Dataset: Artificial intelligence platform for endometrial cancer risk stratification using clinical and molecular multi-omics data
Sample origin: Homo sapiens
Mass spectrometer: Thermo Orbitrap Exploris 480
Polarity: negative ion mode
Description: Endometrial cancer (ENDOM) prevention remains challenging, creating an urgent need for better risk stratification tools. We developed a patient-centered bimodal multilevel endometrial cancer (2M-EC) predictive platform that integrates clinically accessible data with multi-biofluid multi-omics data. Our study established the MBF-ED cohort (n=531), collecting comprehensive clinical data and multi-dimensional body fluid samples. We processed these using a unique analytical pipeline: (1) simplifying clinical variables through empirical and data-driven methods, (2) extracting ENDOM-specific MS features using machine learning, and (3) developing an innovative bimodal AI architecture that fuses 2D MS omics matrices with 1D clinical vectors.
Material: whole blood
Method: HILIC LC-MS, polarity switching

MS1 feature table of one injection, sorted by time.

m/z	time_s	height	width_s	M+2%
411.312	211	1.4e6	5	-
523.364	211	1.4e6	7	-
589.447	211	1.4e6	7	-
467.339	211	1.3e6	4	-
501.395	211	1.3e6	7	-
493.317	211	1.3e6	5	-
475.379	211	1.2e6	8	-
409.296	211	1.2e6	6	-
511.219	211	1.2e6	5	-
503.411	211	1.1e6	7	-
443.317	211	1.1e6	7	-
425.328	211	1.1e6	5	-
588.260	211	1.1e6	9	-
521.348	211	1.0e6	7	-
433.332	211	1.0e6	6	-
435.348	211	9.9e5	6	-
296.100	211	9.9e5	4	-
323.223	211	9.5e5	10	-
547.437	211	9.5e5	8	-
549.453	211	9.5e5	5	-
354.240	211	8.6e5	4	-
363.254	211	8.5e5	9	-
449.328	211	7.9e5	9	-
859.534	211	7.0e5	3	-
499.363	211	7.0e5	11	-
485.385	211	6.9e5	4	-
431.317	211	5.8e5	5	-
449.290	211	4.8e5	8	-
355.249	211	4.5e5	7	-
514.285	212	5.9e6	5	-
303.233	212	5.2e6	4	-
436.283	212	4.7e6	3	-
135.895	212	4.7e6	7	-
517.390	212	4.2e6	5	-
255.631	212	3.0e6	6	-
180.034	212	2.9e6	5	-
557.458	212	2.8e6	7	-
164.072	212	2.6e6	7	-
437.327	212	2.5e6	5	-
433.280	212	2.5e6	6	-
309.171	212	2.5e6	6	-
493.390	212	2.3e6	5	-
132.900	212	2.1e6	7	-
455.338	212	2.0e6	6	-
279.039	212	1.8e6	7	-
490.330	212	1.8e6	3	-
581.323	212	1.6e6	5	-
609.473	212	1.6e6	5	-
607.458	212	1.6e6	5	-
405.265	212	1.5e6	5	-
361.275	212	1.5e6	9	-
153.869	212	1.4e6	5	-
1075.642	212	1.4e6	8	-
421.333	212	1.4e6	6	-
1073.633	212	1.4e6	6	-
582.314	212	1.3e6	4	-
469.353	212	1.2e6	5	-
550.412	212	1.1e6	3	-
326.197	212	1.1e6	3	-
86.025	212	1.0e6	9	-
227.044	212	1.0e6	13	-
221.155	212	1.0e6	7	-
495.406	212	9.6e5	6	-
569.478	212	9.5e5	6	-
451.343	212	9.1e5	9	-
423.348	212	8.9e5	3	-
125.929	212	8.6e5	3	-
516.285	212	8.0e5	9	-
523.437	212	6.6e5	5	-
703.397	212	6.5e5	4	-
469.317	212	5.7e5	5	-
191.020	212	5.2e5	7	-
447.239	212	5.1e5	3	-
98.025	213	5.7e6	11	-
284.268	213	3.9e6	5	-
172.098	213	3.0e6	5	-
197.068	213	2.7e6	6	-
580.319	213	2.5e6	5	-
514.307	213	2.5e6	5	-
1054.666	213	2.5e6	5	36
886.552	213	2.4e6	7	-
293.176	213	2.2e6	7	-
221.093	213	1.4e6	7	-
1081.691	213	1.2e6	3	-
155.866	213	1.2e6	3	-
297.244	213	1.0e6	31	-
185.118	213	9.9e5	7	-
1078.664	213	8.1e5	5	-
130.087	213	7.5e5	7	-
217.030	213	7.5e5	7	-
105.019	213	6.6e5	3	-
215.033	213	1.7e6	11	-
101.061	213	1.1e6	8	-
1080.677	213	7.8e5	7	-
329.161	214	1.7e6	7	-
538.352	214	1.6e6	5	-
131.035	214	7.7e5	23	-
190.054	214	6.1e6	5	-
494.325	214	4.5e6	8	-
885.549	214	4.1e6	6	-
